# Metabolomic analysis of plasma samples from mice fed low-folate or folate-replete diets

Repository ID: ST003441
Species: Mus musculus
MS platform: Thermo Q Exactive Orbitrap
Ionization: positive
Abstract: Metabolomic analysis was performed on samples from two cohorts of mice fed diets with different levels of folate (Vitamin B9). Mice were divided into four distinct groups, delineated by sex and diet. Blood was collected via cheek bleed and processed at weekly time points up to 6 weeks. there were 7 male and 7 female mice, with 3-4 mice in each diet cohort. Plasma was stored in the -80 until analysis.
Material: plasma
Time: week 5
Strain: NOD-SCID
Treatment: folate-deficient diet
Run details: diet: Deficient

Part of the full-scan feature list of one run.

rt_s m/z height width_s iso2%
288 100.039 1.3e5 14 -
288 176.071 1.1e5 7 -
288 191.169 1.0e5 12 -
288 74.024 9.3e4 7 -
289 84.508 3.1e5 21 -
289 248.064 1.6e5 18 -
289 153.132 1.4e5 55 -
289 437.170 1.3e5 14 -
289 634.540 9.6e4 13 -
290 84.285 1.1e6 23 -
290 116.071 8.0e5 20 -
290 116.034 2.6e5 11 -
290 92.082 1.4e5 24 -
290 830.412 1.4e5 11 -
290 90.177 1.3e5 30 -
290 271.129 1.2e5 9 -
290 125.082 1.2e5 13 -
290 211.169 1.0e5 11 -
290 297.160 9.8e4 12 -
291 212.085 4.2e5 50 -
291 621.314 3.6e5 15 -
291 90.066 2.4e5 8 -
291 171.063 1.5e5 12 -
291 130.065 1.2e5 13 -
292 152.047 6.3e5 22 -
292 166.079 4.1e5 6 -
292 621.063 3.9e5 38 -
292 113.060 3.8e5 14 -
292 166.107 3.5e5 8 -
292 451.157 1.8e5 12 -
292 184.058 1.5e5 13 -
292 89.729 1.5e5 14 -
292 206.140 1.1e5 20 -
292 92.602 1.0e5 13 -
293 144.138 7.8e5 18 -
293 84.508 3.3e5 5 -
293 298.114 3.1e5 25 -
293 136.022 2.4e5 19 -
293 230.158 2.3e5 25 -
293 87.175 2.2e5 13 -
293 568.339 1.5e5 9 -
293 110.071 1.3e5 17 -
293 92.675 1.3e5 27 -
295 181.053 7.3e5 18 -
295 149.081 6.5e5 13 -
295 154.044 2.5e5 18 -
295 359.265 2.4e5 26 -
295 90.055 2.2e5 40 -
295 77.038 2.1e5 8 -
295 129.099 1.9e5 8 -
295 123.964 1.8e5 54 -
295 770.566 1.5e5 9 -
295 617.179 1.3e5 20 -
295 119.073 1.3e5 5 -
295 610.539 1.3e5 8 -
295 140.082 1.2e5 43 -
296 146.118 6.2e5 20 -
296 245.150 2.4e5 35 -
296 746.603 1.2e5 42 -
296 829.553 1.1e5 6 -
296 109.076 8.9e4 7 -
297 338.144 3.4e5 27 -
297 120.047 3.0e5 20 -
297 163.042 3.0e5 18 -
297 84.620 1.9e5 31 -
297 245.095 1.7e5 17 -
297 804.403 1.5e5 9 -
297 820.582 1.4e5 48 -
297 92.732 1.1e5 8 -
297 87.622 9.2e4 7 -
298 120.085 8.0e5 19 -
298 166.079 6.9e5 16 -
298 83.060 5.6e5 15 -
298 189.114 5.4e5 195 -
298 241.155 5.3e5 37 -
298 190.086 5.1e5 19 -
298 166.143 4.3e5 18 -
298 168.090 3.8e5 19 -
298 207.113 3.8e5 16 -
298 176.105 3.0e5 13 -
298 90.177 1.7e5 15 -
298 150.121 1.4e5 50 -
298 120.095 1.4e5 8 -
298 422.184 1.2e5 14 -
298 123.092 1.2e5 19 -
298 212.128 1.1e5 8 -
298 394.189 1.1e5 21 -
298 742.574 1.1e5 9 -
298 736.575 8.9e4 11 -
299 120.115 4.2e5 14 -
299 144.081 3.5e5 19 -
299 113.035 1.4e5 21 -
299 165.076 1.1e5 11 -
299 79.054 1.1e5 14 -
299 336.181 9.5e4 9 -
301 121.078 4.2e5 18 -
301 107.049 4.0e5 19 -
301 93.070 3.9e5 18 -
301 176.051 1.9e5 20 -
301 163.076 1.5e5 33 -
301 87.287 1.4e5 25 -
301 220.077 1.3e5 25 -
301 127.089 1.2e5 8 -
302 158.090 9.3e5 18 -
302 886.451 9.1e5 21 -
302 210.050 4.2e5 26 -
302 91.054 4.0e5 16 -
302 933.960 3.9e5 29 -
302 114.073 3.6e5 12 -
302 548.297 3.4e5 20 -
302 89.618 3.2e5 30 -
302 152.108 2.9e5 12 -
302 178.118 2.7e5 19 -
302 92.082 2.1e5 16 -
302 84.620 1.9e5 25 -
302 404.218 1.8e5 16 -
302 795.607 1.4e5 11 -
302 775.058 1.4e5 20 -
302 121.065 1.3e5 8 -
303 167.084 4.4e5 14 -
303 84.508 4.0e5 9 -
303 135.097 2.8e5 9 -
303 87.175 2.8e5 20 -
303 119.073 2.6e5 12 -
303 87.063 2.2e5 35 -
303 203.184 1.7e5 19 -
303 804.739 1.7e5 8 -
303 127.098 1.6e5 14 -
303 236.073 1.6e5 25 -
303 110.078 1.4e5 18 -
303 785.647 1.4e5 33 -
303 766.572 1.4e5 51 -
303 498.346 1.2e5 15 -
303 193.095 9.1e4 14 -
304 166.081 7.6e5 7 -
304 140.079 7.3e5 20 -
304 120.077 6.9e5 14 -
304 166.030 3.7e5 15 -
304 87.511 3.4e5 44 -
304 90.066 3.0e5 32 -
304 215.094 2.6e5 37 -
304 199.117 2.6e5 20 -
304 120.117 2.3e5 9 -
304 135.061 1.8e5 21 -
304 151.061 1.7e5 18 -
304 801.618 1.6e5 29 -
304 168.150 1.6e5 46 -
304 92.732 1.4e5 7 -
304 215.103 1.1e5 38 -
304 228.123 1.1e5 11 -
304 148.076 1.1e5 19 -
305 886.116 6.8e5 21 -
305 166.094 6.4e5 20 -
305 120.077 5.7e5 11 -
305 176.107 4.5e5 8 -
305 176.121 3.5e5 19 -
305 129.101 3.3e5 7 -
305 169.085 2.9e5 20 -
305 286.140 2.4e5 28 -
305 120.075 2.2e5 21 -
305 129.143 2.2e5 21 -
305 843.069 2.1e5 22 -
305 120.089 1.9e5 18 -
305 176.175 1.8e5 22 -
305 89.729 1.8e5 19 -
305 115.075 1.6e5 15 -
305 284.124 1.4e5 12 -
305 558.323 1.3e5 15 -
305 92.119 1.3e5 21 -
305 128.097 1.1e5 12 -
305 98.122 9.4e4 16 -
306 135.107 3.1e5 7 -
306 74.096 1.7e5 82 -
306 98.077 1.6e5 15 -
306 244.064 1.6e5 18 -
306 249.185 1.5e5 136 -
306 246.134 1.3e5 38 -
306 137.108 1.2e5 31 -
306 110.071 1.0e5 33 -
306 156.102 8.8e4 13 -
308 194.085 6.2e5 146 -
308 168.093 3.5e5 21 -
308 87.063 2.1e5 5 -
308 166.144 2.1e5 7 -
308 176.053 1.5e5 14 -
308 838.626 1.5e5 47 -
308 798.597 1.4e5 58 -
308 129.144 1.1e5 9 -
308 812.670 1.1e5 20 -
308 73.076 1.1e5 14 -
308 151.097 1.0e5 15 -
309 214.099 5.2e5 46 -
309 84.508 3.7e5 6 -
309 884.445 2.6e5 16 -
309 217.140 2.6e5 16 -
309 887.451 2.2e5 16 -
309 884.782 1.7e5 12 -
309 836.544 1.7e5 30 -
309 188.092 1.0e5 7 -
310 621.313 6.3e5 25 -
310 135.096 2.7e5 19 -
310 91.970 1.7e5 40 -
310 174.107 1.7e5 18 -
310 269.074 1.4e5 17 -
310 90.177 1.4e5 26 -
310 138.055 1.1e5 17 -
310 420.332 1.1e5 63 -
310 219.174 1.1e5 35 -
311 167.084 2.4e5 5 -
311 92.602 1.6e5 27 -
311 185.077 1.5e5 21 -
311 887.788 1.4e5 8 -
311 227.103 1.3e5 26 -
311 336.180 1.0e5 9 -
311 140.118 1.0e5 33 -
312 212.176 2.1e5 37 -
312 276.144 1.7e5 27 -
312 804.069 1.6e5 21 -
312 146.081 1.4e5 33 -
312 143.082 1.3e5 30 -
312 163.075 1.2e5 27 -
312 92.713 9.3e4 19 -
312 171.109 9.3e4 9 -
313 141.066 9.2e5 24 -
313 92.083 2.3e5 26 -
313 843.403 1.9e5 20 -
313 774.596 1.6e5 45 -
313 423.183 1.5e5 52 -
313 434.334 1.5e5 46 -
313 156.066 1.3e5 13 -
313 173.117 9.8e4 20 -
315 135.106 2.5e5 19 -
315 92.639 2.3e5 39 -
315 338.166 2.1e5 22 -
315 92.676 1.6e5 25 -
315 702.562 1.2e5 12 -
315 92.822 1.1e5 5 -
315 254.140 9.7e4 20 -
315 92.732 9.7e4 8 -
316 861.427 4.1e5 6 -
316 212.103 2.6e5 9 -
316 862.096 2.1e5 14 -
316 139.098 1.7e5 18 -
316 190.108 1.2e5 18 -
316 160.097 1.2e5 17 -
317 834.760 1.0e6 35 -
317 92.008 6.1e5 50 -
317 210.114 5.0e5 12 -
317 829.753 4.9e5 22 -
317 91.971 4.9e5 45 -
317 328.139 4.1e5 25 -
317 312.128 3.8e5 12 -
317 313.091 3.1e5 11 -
317 135.107 3.0e5 26 -
317 87.175 2.2e5 6 -
317 235.135 1.8e5 18 -
317 192.091 1.6e5 9 -
317 147.984 1.3e5 22 -
317 302.171 1.3e5 19 -
317 867.102 1.2e5 11 -
317 101.040 1.1e5 6 -
317 191.169 9.6e4 11 -
317 867.769 9.2e4 9 -
317 277.199 9.0e4 20 -
318 829.418 1.0e6 32 -
318 573.314 5.3e5 41 -
318 92.046 4.3e5 48 -
318 189.073 3.3e5 15 -
318 121.966 3.1e5 22 -
318 805.554 3.0e5 25 -
318 758.496 1.6e5 14 -
318 215.070 1.5e5 11 -
318 829.553 1.4e5 28 -
318 199.169 1.2e5 20 -
318 877.802 1.2e5 13 -
318 797.586 9.8e4 11 -
318 847.725 9.3e4 9 -
319 193.088 5.5e5 12 -
319 842.401 3.0e5 19 -
319 209.118 1.8e5 11 -
319 236.073 1.6e5 21 -
319 804.738 1.4e5 15 -
319 92.732 1.2e5 12 -
319 843.737 1.2e5 13 -
319 226.107 1.1e5 12 -
319 226.180 1.1e5 13 -
319 394.189 1.1e5 19 -
319 636.555 9.4e4 17 -
319 255.134 9.0e4 18 -
319 831.570 8.8e4 15 -
321 314.088 5.5e5 13 -
321 439.186 2.2e5 21 -
321 92.007 2.2e5 48 -
321 237.123 2.0e5 17 -
321 310.147 1.9e5 7 -
321 157.067 1.7e5 12 -
321 127.056 1.7e5 9 -
321 92.120 1.0e5 9 -
321 401.247 1.0e5 14 -
321 208.108 9.8e4 43 -
321 92.860 9.3e4 6 -
321 794.565 8.8e4 9 -
322 228.098 6.9e5 13 -
322 276.196 4.7e5 185 -
322 212.106 4.5e5 22 -
322 933.458 3.8e5 37 -
322 132.066 3.4e5 21 -
322 840.399 2.6e5 15 -
322 98.071 1.6e5 25 -
322 92.676 1.5e5 8 -
322 123.092 1.1e5 32 -
322 380.173 1.1e5 19 -
322 164.092 9.4e4 15 -
323 294.155 7.1e5 41 -
323 455.188 6.7e5 17 -
323 861.092 3.4e5 11 -
323 861.761 2.6e5 13 -
323 97.040 1.3e5 13 -
323 190.098 1.2e5 43 -
323 195.123 1.1e5 34 -
323 138.066 1.1e5 17 -
324 144.066 3.3e5 24 -
324 237.911 2.5e5 18 -
324 841.401 1.6e5 18 -
325 148.097 4.8e5 20 -
325 621.564 4.1e5 20 -
325 796.524 1.8e5 26 -
325 73.076 1.3e5 16 -
325 371.315 1.2e5 14 -
325 126.055 1.1e5 43 -
325 125.082 1.0e5 11 -
327 139.119 9.2e5 5 -
327 166.097 6.4e5 69 -
327 430.302 4.2e5 34 -
327 151.087 1.3e5 14 -
328 130.159 6.9e5 27 -
328 182.027 3.5e5 14 -
328 405.199 1.4e5 25 -
329 151.097 9.8e4 23 -
330 326.844 1.2e5 22 -
331 324.845 2.6e5 21 -
331 322.847 2.0e5 18 -
331 261.121 9.9e4 14 -
332 263.168 2.1e5 20 -
335 101.060 9.7e5 22 -
335 514.312 5.6e5 24 -
336 121.072 7.2e5 14 -
336 84.508 1.9e5 6 -
336 215.035 1.2e5 22 -
336 132.092 1.1e5 9 -
337 231.074 2.0e5 16 -
338 186.185 1.9e5 21 -
338 146.118 1.7e5 13 -
338 249.185 1.2e5 47 -
338 969.656 1.1e5 21 -
338 371.218 9.9e4 15 -
339 133.099 4.0e5 20 -
339 86.094 3.2e5 17 -
339 174.055 1.1e5 12 -
339 258.109 1.0e5 20 -
341 132.107 6.7e5 18 -
341 86.099 3.7e5 15 -
341 84.508 2.5e5 5 -
341 146.060 2.2e5 19 -
341 139.113 1.3e5 7 -
342 192.066 7.4e5 17 -
342 132.096 7.2e5 9 -
342 132.142 3.7e5 13 -
342 136.076 3.6e5 20 -
342 91.107 3.0e5 17 -
342 221.035 2.0e5 15 -
342 316.137 1.8e5 16 -
342 515.316 1.7e5 29 -
342 85.028 1.5e5 5 -
342 132.119 1.2e5 15 -
343 370.233 2.6e5 45 -
343 235.050 2.2e5 15 -
343 676.207 1.7e5 22 -
343 87.093 1.7e5 17 -
343 135.144 1.4e5 26 -
343 295.158 1.3e5 21 -
343 120.044 1.0e5 16 -
344 173.129 4.2e5 18 -
344 229.118 2.0e5 18 -
344 94.065 1.6e5 20 -
344 129.066 1.5e5 22 -
344 301.172 1.5e5 21 -
344 840.398 1.5e5 7 -
344 237.049 1.3e5 12 -
344 223.033 1.2e5 9 -
345 138.116 8.4e5 17 -
345 90.064 2.4e5 7 -
345 135.108 2.3e5 9 -
345 362.138 1.4e5 14 -
345 326.109 9.3e4 8 -
345 180.146 9.2e4 14 -
346 116.107 3.8e5 14 -
346 878.104 1.8e5 10 -
346 96.864 1.4e5 20 -
346 226.119 1.1e5 15 -
